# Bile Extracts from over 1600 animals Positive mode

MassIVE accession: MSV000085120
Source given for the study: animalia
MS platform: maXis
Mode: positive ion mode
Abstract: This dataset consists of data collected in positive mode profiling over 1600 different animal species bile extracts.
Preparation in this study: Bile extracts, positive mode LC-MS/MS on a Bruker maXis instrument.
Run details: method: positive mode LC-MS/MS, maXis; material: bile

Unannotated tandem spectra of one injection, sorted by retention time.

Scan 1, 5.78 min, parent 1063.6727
peak_list <- data.frame(m_z = c(104.1065, 184.0730, 185.0780, 459.2407, 483.2481, 496.3384, 497.3405, 502.3252, 518.3201, 519.3143, 520.3380, 521.3406, 542.3181, 543.3246, 544.3367, 545.3416, 566.3206, 568.3420, 569.3373, 1063.6741),
  int = c(186, 999, 59, 35, 47, 276, 98, 37, 127, 38, 598, 160, 131, 38, 549, 152, 41, 289, 82, 108))

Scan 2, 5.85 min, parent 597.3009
peak_list <- data.frame(m_z = c(95.0850, 98.9808, 109.0303, 109.0988, 119.0814, 121.1010, 123.1183, 137.1338, 153.1236, 155.0095, 173.0133, 184.0759, 189.1629, 203.1780, 245.2237, 261.0324, 263.2355, 283.0166, 291.1930, 313.2729, 330.1982, 337.2695, 338.2797, 339.2805, 594.4369, 595.3436, 595.3878, 595.4356),
  int = c(47, 63, 68, 49, 32, 39, 56, 37, 37, 233, 32, 109, 36, 39, 49, 42, 75, 94, 59, 41, 194, 999, 231, 32, 47, 44, 41, 46))

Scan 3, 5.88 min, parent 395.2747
peak_list <- data.frame(m_z = c(108.0576, 114.1020, 125.0019, 125.1341, 146.0659, 148.1216, 177.1013, 180.1310, 184.0767, 189.1325, 191.1153, 256.2716, 285.1648, 285.1895, 293.1875, 303.2070, 304.2021, 308.2562, 310.2452, 310.3101, 311.3071, 336.3239, 349.2545, 350.2448, 358.2149, 376.2818, 393.3565, 395.2760),
  int = c(62, 50, 62, 70, 48, 56, 88, 52, 93, 50, 62, 55, 48, 93, 50, 245, 111, 59, 76, 421, 135, 147, 115, 55, 55, 50, 72, 999))

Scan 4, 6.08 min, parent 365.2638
peak_list <- data.frame(m_z = c(99.0781, 105.0708, 107.0847, 109.0668, 117.0664, 143.0848, 149.1313, 182.1178, 183.1154, 184.0751, 202.1278, 255.2167, 262.1793, 273.2214, 289.2715, 299.1929, 301.1851, 301.2135, 307.2585, 308.2639, 317.2236, 319.2120, 320.2036, 320.2534, 347.2480, 363.2107, 363.2426, 365.2635),
  int = c(46, 69, 70, 47, 61, 48, 47, 48, 56, 105, 45, 45, 47, 52, 50, 67, 47, 87, 281, 51, 56, 50, 46, 49, 49, 96, 235, 999))

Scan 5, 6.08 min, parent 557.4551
peak_list <- data.frame(m_z = c(95.0825, 105.0672, 109.0992, 119.0855, 131.0855, 133.1011, 135.1141, 145.0999, 147.1157, 149.1321, 161.1277, 171.1169, 173.1308, 175.1505, 184.0704, 187.1462, 189.1634, 201.1635, 245.2251, 279.2292, 303.2330, 317.2486, 401.3388, 415.3528, 521.4357, 539.4448, 540.4464, 557.4556),
  int = c(75, 73, 75, 89, 85, 76, 72, 99, 99, 91, 116, 71, 74, 170, 74, 184, 90, 166, 89, 129, 74, 93, 85, 116, 191, 112, 97, 999))

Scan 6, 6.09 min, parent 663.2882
peak_list <- data.frame(m_z = c(98.9826, 155.0104, 173.0228, 184.0736, 211.0367, 229.0466, 234.9765, 290.9988, 309.0110, 337.2714, 338.2751, 339.2771, 343.2211, 365.1299, 365.2625, 366.2676),
  int = c(32, 252, 48, 253, 41, 93, 64, 44, 37, 999, 204, 34, 32, 62, 386, 111))

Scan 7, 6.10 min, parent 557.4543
peak_list <- data.frame(m_z = c(105.0680, 109.1012, 119.0864, 123.1164, 131.0860, 133.1008, 145.1010, 147.1185, 161.1334, 173.1342, 175.1499, 184.0702, 187.1478, 189.1648, 197.1318, 201.1662, 215.1776, 231.2117, 279.2339, 291.2297, 303.2262, 317.2421, 415.3535, 521.4367, 522.4354, 539.4374, 555.3890, 557.4539),
  int = c(78, 99, 187, 63, 110, 81, 114, 67, 117, 69, 186, 69, 149, 74, 76, 76, 75, 92, 68, 77, 95, 138, 76, 123, 63, 88, 64, 999))

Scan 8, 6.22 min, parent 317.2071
peak_list <- data.frame(m_z = c(105.0721, 107.0866, 119.0869, 120.0843, 131.0833, 133.0644, 133.0984, 143.0905, 147.1119, 148.1104, 157.1024, 161.1247, 163.1564, 165.0027, 173.1015, 175.1454, 180.1451, 185.0975, 186.1069, 189.1604, 202.1702, 215.1841, 233.1561, 245.2282, 263.2354, 272.1954, 301.2218, 317.2024),
  int = c(48, 74, 80, 45, 122, 49, 68, 59, 72, 53, 53, 65, 81, 55, 69, 54, 54, 88, 47, 81, 47, 47, 56, 75, 58, 46, 53, 999))

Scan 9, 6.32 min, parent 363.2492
peak_list <- data.frame(m_z = c(131.0837, 159.1184, 161.1010, 165.1360, 178.0972, 206.1647, 207.1465, 208.1813, 217.1605, 236.1771, 244.1405, 250.1880, 262.1902, 263.1972, 273.2167, 291.2325, 300.2408, 301.2320, 302.2547, 318.2532, 319.2216, 319.2520, 328.2357, 329.2443, 346.2483, 347.2489, 361.2324, 363.2476),
  int = c(42, 60, 37, 47, 37, 240, 44, 50, 52, 38, 70, 56, 56, 44, 90, 47, 165, 45, 175, 338, 67, 55, 591, 94, 999, 251, 45, 507))

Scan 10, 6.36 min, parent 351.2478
peak_list <- data.frame(m_z = c(164.1059, 168.1007, 196.0965, 204.1364, 206.1160, 210.1119, 220.1307, 258.1830, 259.1898, 260.1987, 276.1959, 277.1969, 286.1789, 287.1805, 304.1894, 305.1931, 349.2422, 351.2458),
  int = c(166, 39, 40, 35, 54, 76, 69, 294, 60, 155, 409, 87, 418, 68, 999, 196, 45, 289))

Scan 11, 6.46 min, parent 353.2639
peak_list <- data.frame(m_z = c(117.0558, 133.0940, 137.0988, 145.1028, 147.0852, 148.1153, 165.0962, 177.0962, 192.1041, 208.1687, 217.1588, 222.1168, 223.1306, 240.2690, 243.2188, 259.1792, 261.2143, 278.1961, 287.1794, 297.2767, 305.1761, 306.1984, 307.1929, 310.2701, 321.2432, 336.2263, 351.2406, 353.2634),
  int = c(30, 53, 34, 36, 30, 29, 30, 33, 33, 30, 39, 38, 51, 39, 29, 33, 35, 29, 42, 34, 29, 32, 65, 43, 38, 58, 172, 999))

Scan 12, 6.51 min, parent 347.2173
peak_list <- data.frame(m_z = c(107.0908, 119.0844, 133.1026, 135.1102, 147.1099, 149.1369, 159.1185, 173.1340, 174.0929, 181.1579, 183.1115, 187.1430, 233.1990, 242.1952, 260.1964, 274.2108, 276.1943, 302.2091, 303.2112, 303.2745, 304.1859, 318.2181, 331.2627, 332.2223, 344.3331, 345.2440, 345.3256, 347.2190),
  int = c(64, 79, 55, 60, 54, 58, 88, 72, 57, 78, 53, 53, 53, 58, 53, 60, 120, 260, 78, 53, 173, 79, 92, 67, 69, 52, 151, 999))

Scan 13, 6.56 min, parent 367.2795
peak_list <- data.frame(m_z = c(95.0520, 109.0988, 113.0561, 147.1032, 161.1290, 177.1583, 291.2326, 309.2798, 310.2824, 311.2941, 319.2195, 325.2152, 327.2340, 328.2263, 365.2025, 365.2661, 367.2792),
  int = c(31, 56, 41, 36, 39, 31, 55, 120, 63, 999, 30, 83, 164, 53, 52, 255, 588))

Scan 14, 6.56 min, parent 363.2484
peak_list <- data.frame(m_z = c(95.0847, 107.0822, 117.0616, 119.0825, 124.9979, 126.0238, 133.1066, 135.0786, 145.0589, 149.1335, 161.0961, 163.0609, 165.1257, 184.0726, 207.1085, 243.2191, 247.0043, 248.1804, 263.1602, 290.2191, 291.2338, 319.2413, 346.2477, 347.2471, 360.2682, 361.2137, 361.2723, 363.2463),
  int = c(137, 131, 72, 138, 86, 165, 94, 133, 78, 86, 111, 78, 94, 189, 85, 81, 74, 72, 111, 75, 176, 73, 137, 75, 97, 158, 118, 999))

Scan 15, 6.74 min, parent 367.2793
peak_list <- data.frame(m_z = c(147.1165, 157.1023, 182.1525, 209.1138, 210.1193, 223.1319, 237.1454, 261.2226, 278.2442, 309.2811, 311.2925, 319.2471, 321.2546, 324.2904, 325.2130, 327.1933, 327.2310, 328.2345, 365.2629, 367.2792),
  int = c(28, 34, 33, 212, 30, 59, 119, 29, 43, 67, 143, 29, 44, 46, 41, 31, 194, 36, 911, 999))

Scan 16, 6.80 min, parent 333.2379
peak_list <- data.frame(m_z = c(95.0852, 109.0992, 121.1035, 131.0812, 151.1049, 159.1177, 171.1236, 191.1256, 191.1568, 192.1424, 204.1582, 205.1225, 205.1723, 206.1753, 217.1927, 236.1787, 245.1450, 255.0885, 261.2231, 275.2390, 289.2079, 289.2314, 290.2306, 295.1897, 303.2383, 331.2006, 331.2473, 333.2404),
  int = c(127, 78, 56, 110, 65, 55, 112, 70, 61, 73, 68, 55, 85, 65, 60, 85, 55, 64, 79, 65, 171, 169, 182, 132, 188, 60, 95, 999))

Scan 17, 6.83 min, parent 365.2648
peak_list <- data.frame(m_z = c(129.0737, 131.0849, 159.1106, 184.0766, 209.1083, 234.1434, 235.1558, 235.1807, 237.1381, 272.1771, 272.2084, 274.2039, 274.2272, 290.2210, 291.2459, 300.1430, 300.2087, 301.2085, 304.2426, 309.2815, 318.2106, 319.2425, 320.2401, 325.2069, 327.2334, 332.2311, 363.2496, 365.2638),
  int = c(54, 45, 44, 54, 43, 44, 56, 56, 48, 62, 95, 46, 61, 87, 86, 44, 171, 67, 44, 54, 305, 351, 104, 87, 226, 84, 701, 999))

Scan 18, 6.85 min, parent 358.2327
peak_list <- data.frame(m_z = c(95.0629, 95.0823, 96.0910, 97.1017, 101.0350, 105.0674, 107.0839, 109.0980, 110.1057, 113.1191, 119.0826, 121.0959, 123.1106, 125.0927, 133.0989, 136.1209, 145.1015, 161.1369, 164.1162, 173.1166, 174.1372, 175.1478, 180.1814, 217.1571, 264.2361, 338.1964, 356.2707, 358.2355),
  int = c(33, 47, 32, 34, 30, 87, 69, 72, 34, 28, 37, 51, 52, 28, 61, 29, 33, 31, 32, 35, 51, 85, 35, 32, 52, 30, 35, 999))

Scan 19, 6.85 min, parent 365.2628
peak_list <- data.frame(m_z = c(95.0822, 145.0982, 149.1375, 177.1292, 185.1378, 187.0825, 187.1178, 192.1405, 221.1445, 237.1504, 250.1543, 274.1829, 291.2170, 291.2471, 300.2082, 301.2054, 309.2792, 318.2220, 319.2253, 320.2281, 322.2884, 325.2115, 327.2284, 347.2455, 363.1990, 363.2508, 363.3324, 365.2593),
  int = c(45, 53, 37, 48, 42, 50, 50, 42, 49, 40, 38, 43, 42, 66, 157, 37, 68, 179, 198, 42, 37, 70, 243, 38, 88, 676, 46, 999))

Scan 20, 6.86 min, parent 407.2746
peak_list <- data.frame(m_z = c(95.0806, 107.0854, 109.0898, 112.9974, 133.1059, 137.0467, 161.0945, 169.0306, 170.0983, 184.0754, 203.1213, 206.1491, 229.1924, 234.1543, 260.1668, 265.2800, 310.3125, 317.2179, 332.2291, 334.2725, 337.1836, 347.2570, 360.2279, 361.2548, 404.3051, 405.2148, 405.2553, 407.2729),
  int = c(28, 73, 29, 39, 38, 34, 38, 27, 30, 107, 33, 34, 29, 30, 31, 29, 74, 63, 33, 32, 30, 53, 50, 32, 31, 66, 144, 999))

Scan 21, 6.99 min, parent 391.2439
peak_list <- data.frame(m_z = c(95.0770, 97.0659, 102.9814, 119.0753, 120.9902, 126.0234, 131.0848, 135.0122, 135.1174, 143.0894, 175.1477, 184.0737, 197.1326, 215.1835, 245.1363, 309.2084, 315.2639, 325.2522, 328.2340, 346.2317, 357.2268, 358.2419, 360.2628, 364.2532, 388.2318, 388.3889, 389.2596, 391.2417),
  int = c(31, 28, 77, 34, 52, 41, 27, 36, 27, 27, 39, 35, 43, 31, 32, 42, 39, 30, 31, 30, 27, 32, 37, 34, 42, 38, 68, 999))

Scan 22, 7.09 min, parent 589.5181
peak_list <- data.frame(m_z = c(95.0856, 109.1015, 121.1008, 135.1209, 147.1170, 159.1140, 161.1336, 177.1233, 184.0712, 187.1454, 256.2622, 263.1456, 321.2791, 331.2222, 335.2563, 336.2585, 349.3118, 419.3849, 445.3733, 445.4057, 447.4173, 525.4590, 557.4860, 558.4968, 587.3525, 587.3885, 587.4903, 589.5158),
  int = c(208, 370, 318, 229, 221, 255, 187, 220, 239, 218, 451, 186, 340, 198, 559, 185, 224, 194, 283, 256, 287, 185, 555, 207, 191, 278, 331, 999))

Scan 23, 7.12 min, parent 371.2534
peak_list <- data.frame(m_z = c(95.0841, 107.0873, 109.1024, 119.0884, 121.0837, 131.0862, 135.1208, 137.1347, 151.1066, 159.0703, 172.1175, 176.1506, 179.1780, 188.1017, 199.0482, 217.1353, 222.1516, 245.2320, 310.2824, 311.2801, 311.3015, 329.2133, 329.2395, 342.2397, 344.2572, 369.2229, 369.2859, 371.2542),
  int = c(66, 105, 60, 58, 67, 56, 77, 55, 62, 72, 65, 81, 74, 87, 54, 63, 55, 55, 70, 80, 102, 80, 55, 55, 84, 126, 60, 999))

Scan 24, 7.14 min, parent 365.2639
peak_list <- data.frame(m_z = c(95.0837, 109.1012, 117.0572, 118.0850, 145.0848, 157.0996, 169.1009, 173.1290, 181.1240, 183.1159, 187.1476, 192.0964, 197.1347, 198.1494, 209.1181, 211.1487, 213.1523, 235.1232, 275.1214, 275.1614, 309.2737, 325.2059, 327.2218, 332.2437, 344.3320, 345.3285, 363.2458, 365.2639),
  int = c(6, 7, 6, 6, 8, 11, 10, 10, 8, 6, 6, 7, 8, 6, 6, 6, 7, 10, 7, 18, 8, 7, 9, 9, 8, 7, 160, 999))

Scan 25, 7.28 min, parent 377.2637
peak_list <- data.frame(m_z = c(95.0830, 121.0636, 121.0933, 147.1145, 161.1126, 176.1582, 209.1382, 216.1316, 223.1301, 224.1119, 235.1492, 249.1646, 293.1617, 328.2338, 333.1532, 346.2506, 347.2251, 347.2485, 348.2643, 358.2738, 358.3469, 359.2999, 360.2485, 374.3698, 375.2391, 375.3061, 375.3855, 377.2643),
  int = c(12, 16, 13, 11, 10, 11, 15, 10, 274, 16, 19, 46, 13, 14, 13, 15, 25, 23, 18, 25, 21, 20, 10, 21, 21, 30, 16, 999))

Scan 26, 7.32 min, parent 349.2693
peak_list <- data.frame(m_z = c(96.0889, 111.0753, 121.0980, 133.0936, 147.1176, 148.1019, 154.0883, 163.1478, 177.1687, 178.1238, 178.1473, 191.1535, 192.1447, 215.1435, 246.2237, 247.1783, 249.2279, 275.2407, 276.2603, 302.1781, 303.2363, 304.2262, 316.2141, 317.1924, 317.2599, 318.2458, 347.2482, 349.2674),
  int = c(21, 28, 23, 21, 22, 30, 27, 21, 22, 19, 19, 26, 22, 22, 19, 22, 27, 81, 20, 20, 89, 29, 30, 18, 87, 20, 196, 999))

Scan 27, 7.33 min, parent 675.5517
peak_list <- data.frame(m_z = c(345.2378, 346.2410, 347.2505, 349.2689, 350.2728),
  int = c(152, 121, 60, 999, 224))

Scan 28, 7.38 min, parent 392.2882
peak_list <- data.frame(m_z = c(126.0217, 206.1656, 300.2394, 302.2571, 318.2522, 328.2356, 329.2401, 346.2467, 347.2501, 364.2544, 392.2872),
  int = c(42, 58, 106, 131, 203, 425, 76, 999, 214, 39, 489))

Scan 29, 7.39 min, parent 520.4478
peak_list <- data.frame(m_z = c(104.1094, 105.0334, 125.0019, 184.0734, 185.0808, 211.0538, 215.0948, 222.1555, 227.0849, 238.0774, 238.1243, 239.1228, 241.1432, 256.1312, 472.3479, 474.2976, 517.3550, 517.4037, 518.3634, 518.4323, 520.4481),
  int = c(14, 10, 10, 209, 8, 28, 6, 8, 7, 7, 30, 11, 7, 18, 8, 7, 23, 9, 33, 31, 999))

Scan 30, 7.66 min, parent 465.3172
peak_list <- data.frame(m_z = c(135.1175, 137.0564, 138.0697, 140.0634, 154.1263, 173.1302, 175.1535, 181.0913, 184.1312, 185.1307, 209.1239, 245.2249, 253.1373, 294.2703, 313.2703, 347.2627, 348.2574, 397.2827, 419.2709, 423.3225, 444.3751, 445.3047, 446.3786, 462.3267, 462.3900, 463.2432, 463.3394, 465.3152),
  int = c(77, 76, 61, 75, 90, 60, 121, 91, 74, 71, 101, 81, 66, 68, 63, 123, 70, 63, 71, 115, 84, 74, 89, 154, 97, 83, 745, 999))

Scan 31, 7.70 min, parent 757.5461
peak_list <- data.frame(m_z = c(137.0451, 138.0482, 141.1253, 184.0733, 279.2305, 280.2347, 361.2709, 373.2705, 402.2974, 415.2691, 416.2729, 433.2779, 434.2819, 461.3111, 462.3154, 711.5116, 739.5364, 740.5332, 755.5145, 757.5467),
  int = c(999, 60, 37, 160, 112, 31, 48, 38, 88, 349, 114, 268, 71, 289, 77, 58, 76, 42, 31, 431))

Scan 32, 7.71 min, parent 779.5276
peak_list <- data.frame(m_z = c(184.0752, 347.2564, 349.2621, 373.2695, 377.2647, 377.2918, 381.2137, 381.2505, 381.2919, 395.3073, 418.3278, 419.2971, 421.2379, 421.2895, 422.2945, 423.3217, 424.3273, 425.2880, 455.2626, 456.2679, 483.2895, 484.2962, 776.5544, 777.4766, 777.5284, 779.5286),
  int = c(57, 25, 19, 18, 15, 13, 17, 12, 24, 19, 11, 18, 19, 99, 27, 375, 90, 21, 83, 16, 79, 24, 22, 35, 47, 999))

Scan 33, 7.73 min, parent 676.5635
peak_list <- data.frame(m_z = c(151.1113, 184.0730, 275.1998, 321.2412, 322.2462, 335.2173, 337.2207, 339.2393, 347.2572, 349.2691, 350.2724, 363.2483, 367.2029, 373.2670, 377.2280, 379.2484, 381.2555, 393.2198, 394.2143, 395.2352, 646.5080, 658.5573, 673.4670, 673.6385, 674.4669, 674.5354, 674.6417, 676.5640),
  int = c(9, 11, 10, 33, 9, 8, 8, 13, 18, 61, 15, 20, 8, 8, 7, 9, 6, 13, 6, 14, 6, 9, 28, 20, 32, 18, 8, 999))

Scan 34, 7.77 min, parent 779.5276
peak_list <- data.frame(m_z = c(137.0465, 184.0722, 185.0738, 349.2658, 373.2673, 377.3006, 421.3354, 423.3320, 426.2912, 427.3109, 428.3134, 429.2956, 430.3026, 451.3393, 453.2983, 454.3217, 455.2581, 456.2533, 483.2930, 775.5038, 776.4327, 776.4839, 776.5422, 776.6006, 777.4924, 777.5575, 777.6075, 779.5266),
  int = c(65, 256, 43, 78, 131, 133, 51, 88, 46, 113, 84, 77, 53, 60, 65, 45, 94, 46, 77, 52, 44, 63, 110, 49, 93, 69, 58, 999))

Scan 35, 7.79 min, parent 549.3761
peak_list <- data.frame(m_z = c(95.0824, 121.1020, 123.0799, 133.0980, 135.0785, 184.0721, 209.1094, 211.0946, 225.0958, 237.1115, 238.1089, 239.0938, 239.1176, 241.1046, 242.1071, 243.1021, 253.1021, 255.1227, 266.1719, 267.1169, 269.1468, 347.2574, 529.3962, 533.4523, 546.4213, 547.3175, 547.3891, 549.3730),
  int = c(36, 36, 39, 40, 36, 72, 33, 135, 43, 40, 32, 47, 50, 422, 48, 34, 32, 40, 33, 52, 48, 53, 36, 34, 77, 137, 477, 999))

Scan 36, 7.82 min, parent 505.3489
peak_list <- data.frame(m_z = c(109.0970, 195.0659, 196.0659, 196.0931, 197.0234, 197.0771, 198.0765, 210.1026, 211.0936, 212.0967, 225.1090, 226.1101, 317.2422, 331.2522, 332.2108, 349.2593, 487.3820, 488.3724, 502.3561, 503.3723, 503.4401, 505.3460),
  int = c(32, 251, 58, 154, 42, 999, 40, 41, 783, 87, 598, 111, 40, 88, 36, 30, 63, 52, 53, 147, 35, 374))

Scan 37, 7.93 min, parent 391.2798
peak_list <- data.frame(m_z = c(97.0607, 105.0542, 107.0877, 132.1065, 133.1039, 135.0871, 145.0664, 145.1035, 153.0976, 250.1747, 261.1505, 316.2621, 318.2490, 319.2495, 328.2314, 344.2591, 345.2595, 346.2551, 347.2657, 360.2586, 361.2792, 388.2943, 388.3656, 388.3949, 389.3158, 389.3408, 389.3901, 391.2796),
  int = c(44, 27, 35, 26, 26, 25, 37, 26, 27, 26, 31, 36, 31, 29, 33, 25, 35, 36, 33, 53, 30, 35, 47, 88, 44, 49, 63, 999))

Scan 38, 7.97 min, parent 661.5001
peak_list <- data.frame(m_z = c(223.1322, 319.2249, 320.2225, 321.2381, 335.2174, 353.2279, 361.2297, 363.2480, 364.2522, 365.2556, 379.2485, 381.2591, 658.4664, 659.4827, 661.4974),
  int = c(91, 110, 27, 85, 30, 117, 30, 764, 173, 24, 27, 92, 77, 508, 999))

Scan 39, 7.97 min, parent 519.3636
peak_list <- data.frame(m_z = c(211.0936, 212.0974, 225.1111, 239.1243, 240.1278, 241.1395, 331.2573, 517.3859, 519.3624),
  int = c(999, 111, 46, 904, 84, 34, 62, 36, 176))

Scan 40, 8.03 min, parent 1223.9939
peak_list <- data.frame(m_z = c(423.3216, 424.3258, 425.3285, 441.3323, 442.3382, 464.3483, 823.6577),
  int = c(999, 308, 53, 364, 98, 61, 42))

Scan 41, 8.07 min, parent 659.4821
peak_list <- data.frame(m_z = c(195.0988, 223.1272, 263.1631, 288.1923, 317.2054, 318.2103, 319.2232, 320.2249, 321.2389, 335.2190, 345.2379, 347.2488, 353.2309, 354.2296, 361.2328, 363.2493, 364.2516, 365.2633, 375.2098, 377.2296, 378.2289, 379.2403, 381.2587, 382.2583, 656.4586, 656.5317, 657.4688, 659.4820),
  int = c(24, 49, 54, 38, 283, 67, 172, 34, 152, 30, 37, 24, 174, 24, 33, 741, 140, 35, 35, 58, 24, 64, 154, 27, 95, 85, 499, 999))

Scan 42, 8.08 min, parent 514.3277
peak_list <- data.frame(m_z = c(105.0312, 117.0707, 122.0613, 126.0897, 135.1150, 169.1346, 183.1509, 195.1030, 204.1320, 230.1292, 232.1657, 233.1136, 234.1448, 235.1011, 235.1306, 238.0665, 238.1234, 239.1273, 240.1339, 256.2609, 260.1021, 261.1047, 283.2643, 396.3268, 511.3568, 512.3803, 512.4744, 514.3287),
  int = c(54, 51, 51, 33, 29, 23, 34, 23, 23, 29, 22, 24, 40, 24, 58, 24, 730, 87, 29, 54, 598, 87, 90, 58, 39, 307, 45, 999))

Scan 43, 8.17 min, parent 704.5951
peak_list <- data.frame(m_z = c(184.0737, 185.0779, 335.2175, 381.2590, 393.2233, 395.2383, 397.2448, 701.4965, 702.5038, 702.5813, 704.5955),
  int = c(435, 37, 18, 31, 29, 38, 17, 79, 74, 61, 999))

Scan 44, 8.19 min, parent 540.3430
peak_list <- data.frame(m_z = c(105.0321, 117.0666, 122.0579, 149.0976, 154.1357, 167.1075, 184.0758, 211.1059, 213.1643, 233.1162, 235.1234, 238.1203, 239.1235, 246.1150, 256.2615, 260.1046, 261.1082, 264.2680, 265.2723, 282.2808, 283.2651, 284.2955, 311.2940, 537.3691, 538.3600, 538.4528, 538.4922, 540.3430),
  int = c(38, 43, 31, 23, 24, 26, 43, 20, 19, 24, 19, 552, 130, 20, 85, 576, 145, 95, 35, 29, 39, 32, 54, 22, 31, 22, 20, 999))

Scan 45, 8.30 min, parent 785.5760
peak_list <- data.frame(m_z = c(137.0456, 138.0471, 141.1288, 183.1349, 184.0729, 261.2231, 279.2314, 280.2349, 325.2744, 415.2688, 416.2704, 461.3103, 462.3129, 463.3150, 739.5203, 740.4848, 740.5372, 782.5511, 783.4860, 783.5309, 783.5647, 785.5808),
  int = c(999, 91, 60, 34, 634, 44, 175, 36, 38, 354, 101, 934, 259, 51, 153, 31, 113, 35, 42, 52, 51, 440))

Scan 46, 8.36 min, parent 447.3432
peak_list <- data.frame(m_z = c(95.0761, 95.0896, 98.1050, 109.1030, 120.0796, 124.0219, 142.1208, 164.1116, 165.0711, 165.0953, 175.1139, 180.1049, 180.1425, 181.1299, 187.1539, 191.0978, 291.1180, 291.1618, 400.2911, 402.3329, 403.2664, 420.3257, 421.3170, 430.3185, 445.2534, 445.3289, 445.3689, 447.3439),
  int = c(77, 66, 84, 78, 229, 117, 74, 129, 86, 94, 80, 191, 90, 74, 64, 76, 74, 175, 64, 92, 71, 293, 79, 72, 76, 324, 162, 999))

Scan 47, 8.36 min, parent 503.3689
peak_list <- data.frame(m_z = c(184.1056, 193.0837, 195.0986, 196.1075, 197.0755, 197.0997, 207.1027, 209.1201, 218.1929, 220.1325, 221.1258, 223.1348, 238.1024, 238.1251, 247.1290, 248.1621, 249.1607, 251.1276, 347.2601, 455.3120, 469.3377, 471.3450, 472.3240, 484.3866, 500.3752, 501.3520, 501.4519, 503.3693),
  int = c(24, 40, 156, 32, 82, 37, 34, 38, 27, 27, 41, 58, 27, 48, 34, 40, 27, 31, 57, 30, 47, 58, 25, 29, 57, 259, 37, 999))

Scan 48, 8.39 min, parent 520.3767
peak_list <- data.frame(m_z = c(105.0312, 117.0566, 117.0719, 134.0976, 184.0726, 209.1109, 211.0941, 212.0975, 221.1123, 225.1078, 226.0829, 226.1159, 235.1241, 238.0686, 238.1230, 239.0683, 239.1256, 240.1284, 241.1336, 260.1036, 261.1049, 262.1169, 331.2469, 398.3383, 399.3407, 504.4569, 517.3451, 518.3546),
  int = c(89, 42, 125, 160, 149, 59, 777, 143, 60, 999, 42, 127, 47, 39, 278, 42, 849, 111, 43, 221, 242, 37, 35, 847, 265, 85, 619, 345))

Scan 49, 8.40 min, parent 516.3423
peak_list <- data.frame(m_z = c(105.0334, 117.0706, 122.0604, 211.0939, 225.1094, 238.1220, 239.1249, 260.1035, 261.1068, 398.3352, 513.3519, 513.5238, 514.3915, 516.3423),
  int = c(38, 29, 36, 232, 152, 586, 135, 467, 99, 24, 20, 38, 22, 999))

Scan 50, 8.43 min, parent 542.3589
peak_list <- data.frame(m_z = c(105.0332, 117.0695, 122.0594, 197.1643, 238.1215, 239.1237, 260.1037, 261.1052, 539.5382, 540.5392, 542.3572),
  int = c(26, 21, 19, 17, 359, 66, 438, 77, 34, 18, 999))

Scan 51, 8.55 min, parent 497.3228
peak_list <- data.frame(m_z = c(105.0297, 117.0665, 134.0980, 151.1095, 154.1161, 170.1527, 184.0749, 184.1340, 184.1697, 194.0993, 200.1639, 209.1190, 218.1352, 219.1864, 231.1771, 238.1211, 239.1271, 256.1250, 258.1069, 258.1269, 463.3263, 464.3747, 466.3813, 494.3286, 494.3748, 495.2874, 495.3442, 497.3184),
  int = c(48, 80, 32, 22, 33, 37, 72, 38, 69, 27, 27, 22, 23, 26, 28, 150, 46, 51, 23, 23, 26, 24, 26, 30, 62, 28, 48, 999))
